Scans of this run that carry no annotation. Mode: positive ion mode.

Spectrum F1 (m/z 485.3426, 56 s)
mz = np.array([157.082, 158.088, 257.051, 288.911, 351.247, 404.841, 427.279, 429.275, 437.090, 439.075, 449.155, 462.910])
height = np.array([10000, 2478, 2563, 1752, 2008, 2222, 1709, 1324, 769, 1367, 2179, 2649])

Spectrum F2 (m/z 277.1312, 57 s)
mz = np.array([114.838, 115.041, 149.025, 157.049, 157.082, 174.077, 183.171, 184.182, 189.017, 189.125, 191.090, 203.081, 207.033, 209.071, 215.934, 218.953, 219.051, 233.131, 237.064, 238.077, 241.219, 253.171])
height = np.array([3425, 3611, 4722, 10000, 5000, 5371, 3147, 4907, 5093, 2593, 4629, 6479, 1666, 4075, 6387, 4814, 6206, 3982, 7036, 3889, 4167, 5093])

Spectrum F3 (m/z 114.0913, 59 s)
mz = np.array([81.061, 114.092])
height = np.array([3652, 10000])

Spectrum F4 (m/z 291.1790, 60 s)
mz = np.array([123.044, 132.064, 157.085, 158.089, 158.828, 161.059, 169.194, 175.091, 179.067, 180.886, 182.964, 203.096, 205.015, 214.129, 245.032, 249.163, 273.179, 275.266])
height = np.array([2435, 769, 10000, 4915, 684, 1538, 2094, 2222, 2478, 726, 2136, 1367, 1837, 2136, 1282, 1282, 1410, 2051])

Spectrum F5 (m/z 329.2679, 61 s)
mz = np.array([95.085, 105.033, 113.096, 114.098, 127.040, 149.057, 149.115, 181.039, 199.168, 200.103, 200.174, 215.055, 225.948, 257.038, 268.980, 270.318, 271.198, 272.887, 283.095, 288.304, 313.285])
height = np.array([1216, 1032, 1238, 1354, 917, 1422, 1331, 573, 10000, 1169, 1743, 757, 1261, 1193, 528, 1147, 1009, 1284, 1009, 986, 1766])

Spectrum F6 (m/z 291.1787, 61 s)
mz = np.array([76.996, 129.013, 139.121, 145.189, 147.114, 157.085, 157.119, 157.196, 158.082, 161.058, 178.076, 185.931, 205.044, 222.960, 243.922, 249.142, 250.933, 267.323, 272.850, 273.199, 275.256, 275.342])
height = np.array([462, 544, 1359, 489, 1087, 10000, 3586, 489, 1168, 2554, 1467, 1494, 951, 1603, 951, 1603, 1141, 870, 652, 924, 1033, 734])

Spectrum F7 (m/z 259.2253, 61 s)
mz = np.array([99.119, 108.969, 109.100, 110.105, 135.113, 147.119, 148.114, 157.086, 161.124, 177.978, 182.161, 183.175, 189.046, 189.125, 190.128, 201.182, 202.170, 219.198, 229.012, 237.054, 241.189, 241.238])
height = np.array([2620, 3035, 3518, 3242, 3586, 3311, 3655, 3586, 3311, 2413, 3379, 3999, 3242, 10000, 2483, 3447, 2483, 4897, 2690, 3447, 3311, 2690])

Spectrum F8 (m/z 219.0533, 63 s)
mz = np.array([97.110, 125.983, 147.083, 148.017, 171.035, 171.990, 172.092, 176.945, 191.057, 191.162, 194.938, 200.985, 202.145, 202.244, 210.073, 219.051])
height = np.array([4067, 3533, 3867, 1801, 2932, 2666, 3799, 3933, 1466, 667, 400, 2067, 3467, 1200, 2600, 10000])

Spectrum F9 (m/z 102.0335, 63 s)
mz = np.array([79.017, 79.095, 88.022, 90.099, 97.028, 100.030])
height = np.array([5938, 1562, 9609, 1328, 10000, 5625])

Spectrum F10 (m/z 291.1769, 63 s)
mz = np.array([109.930, 110.034, 157.084, 158.086, 161.066, 162.061, 179.073, 184.949, 203.087, 236.210, 239.127, 249.147, 250.125, 272.186, 273.172, 275.243, 276.240])
height = np.array([2546, 1462, 10000, 3584, 1038, 2170, 2642, 1840, 2170, 1934, 2029, 1887, 1604, 4434, 1887, 3962, 1415])

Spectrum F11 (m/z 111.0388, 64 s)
mz = np.array([76.921, 79.016, 82.019, 87.003, 88.023, 88.080, 91.026, 97.038, 98.029, 99.010, 105.009])
height = np.array([797, 4421, 5581, 5796, 10000, 435, 5000, 4492, 3914, 4421, 3550])

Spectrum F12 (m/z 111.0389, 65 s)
mz = np.array([87.002, 88.026, 90.006, 96.007, 97.028, 99.014, 109.039])
height = np.array([9849, 5269, 4734, 5190, 5952, 10000, 6562])

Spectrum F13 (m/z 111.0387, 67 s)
mz = np.array([87.007, 88.020, 91.026, 96.018, 97.030])
height = np.array([8877, 6294, 7080, 7417, 10000])

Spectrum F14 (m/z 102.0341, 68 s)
mz = np.array([79.018, 88.022, 91.026, 97.028])
height = np.array([5737, 10000, 3257, 5425])

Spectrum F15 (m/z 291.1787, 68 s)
mz = np.array([133.050, 143.827, 147.044, 156.850, 157.084, 158.087, 160.061, 161.060, 162.056, 179.070, 202.015, 209.069, 240.186, 247.900, 249.145, 255.180, 273.195, 274.192, 276.260])
height = np.array([843, 805, 1011, 1367, 10000, 1255, 1105, 1011, 656, 824, 656, 955, 1385, 955, 1086, 1161, 749, 805, 693])

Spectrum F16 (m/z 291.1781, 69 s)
mz = np.array([107.070, 157.044, 157.083, 158.087, 159.091, 161.059, 179.070, 180.168, 207.021, 213.225, 225.088, 225.121, 230.223, 231.062, 251.169, 263.856, 264.984, 265.065, 266.910, 267.196, 272.187, 275.259])
height = np.array([1848, 1223, 10000, 1740, 1522, 1332, 4429, 924, 1250, 1223, 1875, 897, 1277, 1658, 1467, 1440, 1930, 978, 1277, 1494, 1576, 978])

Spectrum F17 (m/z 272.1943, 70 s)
mz = np.array([97.068, 97.100, 106.988, 121.025, 123.116, 140.072, 140.091, 157.084, 161.199, 206.967, 209.008, 247.225, 255.176, 255.199, 266.098])
height = np.array([6506, 6387, 7712, 1928, 6630, 5663, 2048, 3253, 2531, 5062, 7831, 3978, 10000, 2169, 8556])

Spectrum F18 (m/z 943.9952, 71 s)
mz = np.array([157.086, 232.937, 233.073, 249.308, 351.254, 401.030, 462.965, 464.978, 546.870, 571.037, 600.895, 604.579, 683.161, 737.179, 745.368, 756.974, 764.189, 783.711, 858.931, 863.675, 944.002])
height = np.array([2289, 2651, 3374, 2048, 3855, 2710, 783, 2048, 1566, 2169, 1927, 2590, 1085, 2832, 3555, 783, 2289, 2048, 1747, 3252, 10000])

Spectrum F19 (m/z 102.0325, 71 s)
mz = np.array([79.019, 88.003, 88.022, 97.028, 100.033])
height = np.array([4451, 3660, 5610, 10000, 4390])

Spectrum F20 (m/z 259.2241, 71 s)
mz = np.array([99.119, 109.106, 147.116, 151.075, 162.915, 171.131, 183.173, 189.126, 190.135, 191.057, 192.059, 201.193, 202.190, 209.146, 213.077, 220.199, 223.123, 225.174, 240.050, 241.216, 243.203, 246.057])
height = np.array([4780, 4338, 4412, 3677, 3457, 3457, 7939, 10000, 2500, 3308, 5073, 4485, 3823, 3308, 3677, 2573, 3088, 2942, 4043, 2869, 2354, 5884])

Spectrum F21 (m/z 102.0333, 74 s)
mz = np.array([79.018, 80.953, 88.021, 97.024])
height = np.array([6768, 2693, 10000, 5537])

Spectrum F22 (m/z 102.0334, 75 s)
mz = np.array([79.016, 88.023, 89.025, 97.029])
height = np.array([10000, 3804, 4436, 5000])

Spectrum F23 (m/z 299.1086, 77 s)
mz = np.array([121.025, 140.115, 145.017, 146.103, 166.900, 171.095, 171.116, 189.128, 190.135, 192.878, 209.155, 210.901, 219.221, 245.157, 246.925, 257.248, 266.251, 268.915, 275.256, 275.920, 297.229, 299.105])
height = np.array([1860, 3210, 1953, 2186, 2418, 2233, 2605, 2651, 1675, 2000, 3022, 2186, 1721, 2094, 2140, 2186, 2000, 1675, 1768, 2094, 2372, 10000])

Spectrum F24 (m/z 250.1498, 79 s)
mz = np.array([94.940, 115.077, 178.902, 196.024, 204.086, 209.063, 214.158, 235.203])
height = np.array([10000, 9569, 1305, 8695, 6958, 6743, 10000, 7395])

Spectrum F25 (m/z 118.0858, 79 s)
mz = np.array([113.967, 118.086])
height = np.array([4094, 10000])

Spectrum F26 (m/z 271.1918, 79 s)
mz = np.array([113.058, 121.100, 125.090, 215.178, 229.220, 229.910, 255.173, 269.293, 271.190])
height = np.array([2170, 1873, 1958, 2042, 2340, 809, 2383, 3489, 10000])

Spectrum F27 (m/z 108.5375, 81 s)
mz = np.array([86.006, 86.023, 86.049, 89.507, 92.240, 98.511])
height = np.array([2905, 717, 2075, 5396, 2264, 10000])

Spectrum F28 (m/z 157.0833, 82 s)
mz = np.array([111.075, 114.056, 116.919, 116.936, 116.959, 133.046, 138.134, 155.043, 157.084])
height = np.array([786, 498, 812, 459, 498, 498, 642, 590, 10000])

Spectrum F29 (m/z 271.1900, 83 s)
mz = np.array([109.100, 123.116, 147.126, 170.973, 171.108, 193.240, 210.105, 211.204, 212.150, 217.198, 225.127, 245.160, 249.990, 253.215, 255.177, 271.191])
height = np.array([3840, 3333, 5073, 4058, 2898, 435, 4131, 6738, 3696, 3984, 3262, 3333, 1232, 2319, 5435, 10000])

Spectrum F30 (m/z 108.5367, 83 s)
mz = np.array([89.959, 96.012, 96.873, 98.510, 98.755, 100.463])
height = np.array([1904, 1941, 784, 10000, 560, 1866])

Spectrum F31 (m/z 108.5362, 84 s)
mz = np.array([87.004, 90.950, 96.010, 97.512, 98.511])
height = np.array([7261, 2307, 4014, 8208, 10000])

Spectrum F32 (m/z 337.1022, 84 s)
mz = np.array([107.070, 126.010, 224.164, 227.049, 273.110, 290.871, 292.896, 295.932, 309.972, 318.873, 319.284, 320.287, 337.103])
height = np.array([3257, 2267, 2209, 2791, 872, 2151, 2384, 2849, 3604, 2673, 2732, 2617, 10000])

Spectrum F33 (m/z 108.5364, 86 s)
mz = np.array([86.008, 87.006, 96.009, 99.010])
height = np.array([10000, 8843, 5654, 2898])

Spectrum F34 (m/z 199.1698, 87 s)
mz = np.array([113.092, 115.977, 145.098, 146.962, 176.984, 183.155, 199.169])
height = np.array([3743, 2700, 2944, 3987, 6440, 4294, 10000])

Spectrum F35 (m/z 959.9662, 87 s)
mz = np.array([218.856, 218.968, 252.110, 280.702, 314.684, 366.076, 443.063, 593.400, 636.079, 652.925, 657.536, 714.982, 747.362, 751.940, 764.795, 820.021, 902.738, 958.035])
height = np.array([6032, 2540, 952, 3333, 952, 10000, 7937, 7460, 5239, 7302, 5239, 8414, 5081, 952, 3333, 3651, 5396, 4761])

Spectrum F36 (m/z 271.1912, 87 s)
mz = np.array([85.100, 125.094, 125.136, 163.052, 172.805, 189.092, 198.143, 225.157, 228.228, 229.217, 255.174, 271.191])
height = np.array([1459, 1666, 1875, 2153, 2014, 1042, 1666, 2500, 1389, 521, 1007, 10000])

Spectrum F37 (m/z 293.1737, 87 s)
mz = np.array([89.056, 107.066, 109.104, 142.865, 157.047, 161.059, 162.064, 169.104, 179.070, 185.046, 203.090, 215.896, 231.087, 244.880, 251.034, 256.914, 263.208, 273.120, 275.184, 275.263, 277.206, 290.892])
height = np.array([2690, 3192, 3026, 4454, 10000, 8318, 6472, 4369, 4033, 2605, 4790, 4874, 3949, 3192, 3864, 3782, 4033, 2353, 3782, 2100, 5544, 4536])

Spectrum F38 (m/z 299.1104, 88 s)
mz = np.array([160.053, 161.093, 179.992, 185.046, 189.124, 195.068, 200.920, 225.183, 237.152, 239.235, 240.174, 255.171, 257.255, 258.305, 259.252, 262.949, 277.153, 297.233, 299.113])
height = np.array([818, 4214, 2390, 3647, 10000, 4150, 2390, 3711, 1321, 2452, 1636, 1132, 2201, 2075, 3584, 3081, 4214, 5659, 8931])

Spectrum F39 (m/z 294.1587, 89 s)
mz = np.array([107.071, 108.073, 157.053, 203.093, 204.096, 210.892, 210.950, 211.814, 211.944, 231.081, 234.913, 250.153, 272.887, 275.164, 275.261, 277.143, 291.126])
height = np.array([9741, 4956, 10000, 3162, 6152, 4614, 1709, 1624, 2393, 3418, 5469, 5298, 3247, 4358, 3503, 2820, 2820])

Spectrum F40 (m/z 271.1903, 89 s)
mz = np.array([121.027, 141.051, 163.146, 163.952, 175.107, 185.098, 191.071, 211.201, 217.151, 227.858, 229.226, 230.148, 247.223, 253.177, 254.222, 255.171, 258.862, 271.190])
height = np.array([1815, 2089, 1610, 1576, 1815, 1404, 1506, 1506, 1472, 1541, 1199, 1815, 1472, 1472, 1370, 1918, 1781, 10000])

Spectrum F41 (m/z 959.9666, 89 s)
mz = np.array([83.022, 218.918, 249.141, 370.827, 551.819, 559.218, 624.981, 654.968, 760.989, 772.870, 814.973, 824.735, 855.998, 859.410, 865.569, 889.988, 957.997, 959.961])
height = np.array([3501, 2644, 3000, 2500, 3286, 3928, 2142, 2142, 2715, 3000, 428, 2285, 2500, 1643, 2214, 3000, 3572, 10000])

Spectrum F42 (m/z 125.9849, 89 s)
mz = np.array([107.975])
height = np.array([10000])

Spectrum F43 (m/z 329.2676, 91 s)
mz = np.array([113.094, 149.059, 157.077, 199.169, 199.209, 200.170, 261.144, 262.956, 265.140, 268.905, 270.946, 287.033, 289.030])
height = np.array([992, 418, 1254, 10000, 1880, 1097, 1018, 1071, 1305, 1201, 1279, 992, 809])

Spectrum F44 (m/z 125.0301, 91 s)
mz = np.array([88.933, 101.528, 103.527, 125.033])
height = np.array([5410, 5820, 3606, 10000])

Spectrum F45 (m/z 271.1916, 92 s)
mz = np.array([97.063, 97.099, 157.082, 167.155, 181.164, 185.103, 187.143, 197.134, 210.985, 240.152, 255.193, 256.128, 267.238, 271.192])
height = np.array([2327, 2048, 1909, 1320, 1493, 1632, 1528, 2153, 2327, 1423, 1805, 1007, 1180, 10000])

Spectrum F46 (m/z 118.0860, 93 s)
mz = np.array([96.007, 118.087])
height = np.array([3374, 10000])

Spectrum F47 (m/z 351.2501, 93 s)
mz = np.array([125.027, 170.973, 219.054, 313.162, 313.873, 321.242, 327.040, 329.146, 351.250])
height = np.array([1978, 1538, 1831, 1685, 1721, 1575, 916, 1465, 10000])

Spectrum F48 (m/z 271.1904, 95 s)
mz = np.array([97.067, 139.114, 164.156, 173.074, 175.154, 193.198, 212.156, 213.005, 227.025, 227.187, 229.210, 230.223, 240.149, 246.925, 247.969, 248.010, 248.753, 255.177, 267.183, 271.189])
height = np.array([2218, 2068, 1390, 1918, 1203, 1692, 2368, 451, 1654, 1354, 1954, 2330, 2068, 2068, 1730, 1090, 1203, 2556, 1278, 10000])

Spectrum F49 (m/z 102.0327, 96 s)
mz = np.array([75.045, 79.015, 84.958, 88.024, 97.032])
height = np.array([5244, 4917, 10000, 6802, 5820])

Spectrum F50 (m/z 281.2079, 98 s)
mz = np.array([155.139, 157.119, 177.120, 182.908, 185.160, 199.011, 203.260, 239.069, 243.947, 281.208])
height = np.array([7080, 4160, 3982, 3806, 3628, 5752, 531, 3628, 4602, 10000])

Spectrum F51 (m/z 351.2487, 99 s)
mz = np.array([257.131, 262.885, 263.937, 293.174, 304.005, 315.993, 328.908, 329.193, 332.295, 339.037, 349.200, 351.248])
height = np.array([1234, 1454, 2556, 2070, 2158, 2158, 1630, 2202, 1630, 2423, 2070, 10000])

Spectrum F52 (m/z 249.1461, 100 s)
mz = np.array([226.196, 232.160, 233.076, 234.137, 249.143])
height = np.array([3240, 3662, 3450, 3311, 10000])

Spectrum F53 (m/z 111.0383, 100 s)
mz = np.array([87.006, 88.005, 88.026, 97.029, 99.012, 100.029])
height = np.array([10000, 6636, 7290, 6543, 6357, 8037])

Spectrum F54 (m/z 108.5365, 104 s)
mz = np.array([80.062, 86.008, 87.005])
height = np.array([5288, 10000, 10000])

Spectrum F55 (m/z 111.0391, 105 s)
mz = np.array([88.024, 91.030, 98.511, 99.509, 99.530, 100.290, 101.328, 107.515, 108.536])
height = np.array([4314, 2233, 10000, 2739, 3655, 1370, 914, 3147, 2488])

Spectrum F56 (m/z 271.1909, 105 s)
mz = np.array([81.072, 82.028, 98.933, 99.083, 117.093, 152.948, 157.092, 163.146, 182.989, 196.013, 212.164, 224.990, 228.901, 229.214, 242.271, 243.017, 247.225, 248.229, 248.978, 249.029, 271.190])
height = np.array([817, 1782, 149, 866, 1436, 1287, 891, 916, 1609, 1436, 1064, 1139, 1559, 2030, 1039, 1089, 767, 1039, 743, 767, 10000])

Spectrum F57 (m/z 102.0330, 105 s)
mz = np.array([79.016, 79.520, 90.526, 97.026])
height = np.array([9014, 8452, 8027, 10000])

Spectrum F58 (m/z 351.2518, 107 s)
mz = np.array([198.893, 223.115, 232.076, 253.282, 277.176, 282.865, 291.149, 293.178, 294.180, 299.042, 301.998, 307.785, 308.989, 313.172, 318.135, 329.121, 333.285, 336.297, 349.293, 351.250])
height = np.array([3442, 820, 3169, 5244, 1913, 2952, 2732, 1913, 2622, 2732, 2568, 2896, 1421, 2186, 2515, 2405, 2788, 3606, 1421, 10000])

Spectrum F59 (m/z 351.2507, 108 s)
mz = np.array([125.032, 127.152, 148.119, 181.033, 200.171, 207.096, 225.061, 237.048, 253.120, 294.176, 314.976, 321.191, 327.158, 327.896, 329.133, 329.161, 340.136, 351.248])
height = np.array([1078, 752, 1428, 927, 1028, 1354, 977, 301, 952, 1128, 1003, 301, 501, 627, 1478, 777, 652, 10000])

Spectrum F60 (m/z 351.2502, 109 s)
mz = np.array([101.060, 125.032, 133.934, 168.832, 189.046, 201.185, 211.045, 268.914, 271.260, 274.950, 279.282, 293.181, 307.133, 312.733, 317.692, 317.979, 331.213, 333.296, 337.107, 337.224, 351.252])
height = np.array([1247, 911, 792, 1151, 839, 1318, 1439, 192, 1079, 911, 695, 1343, 695, 1007, 1055, 863, 1055, 863, 648, 959, 10000])

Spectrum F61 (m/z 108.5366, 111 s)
mz = np.array([89.506, 89.963, 90.948, 97.036, 97.538, 98.512, 99.454, 106.518])
height = np.array([3215, 2573, 4443, 818, 1111, 10000, 2749, 4443])

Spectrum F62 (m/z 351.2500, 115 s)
mz = np.array([82.025, 88.082, 115.075, 121.080, 210.082, 211.933, 293.171, 297.754, 313.144, 317.182, 317.249, 327.259, 333.296, 349.059, 351.251])
height = np.array([1748, 244, 2032, 2317, 1544, 1992, 1544, 2642, 1382, 2683, 1504, 1586, 2439, 1951, 10000])

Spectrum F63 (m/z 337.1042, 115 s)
mz = np.array([97.104, 121.102, 123.112, 168.110, 171.139, 223.097, 295.177, 309.126, 313.144, 317.213, 332.143, 337.101])
height = np.array([6729, 4207, 4392, 4580, 6729, 5049, 4861, 4019, 4019, 4580, 1963, 10000])

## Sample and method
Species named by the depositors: Homo sapiens
Acquired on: maXis
Sample: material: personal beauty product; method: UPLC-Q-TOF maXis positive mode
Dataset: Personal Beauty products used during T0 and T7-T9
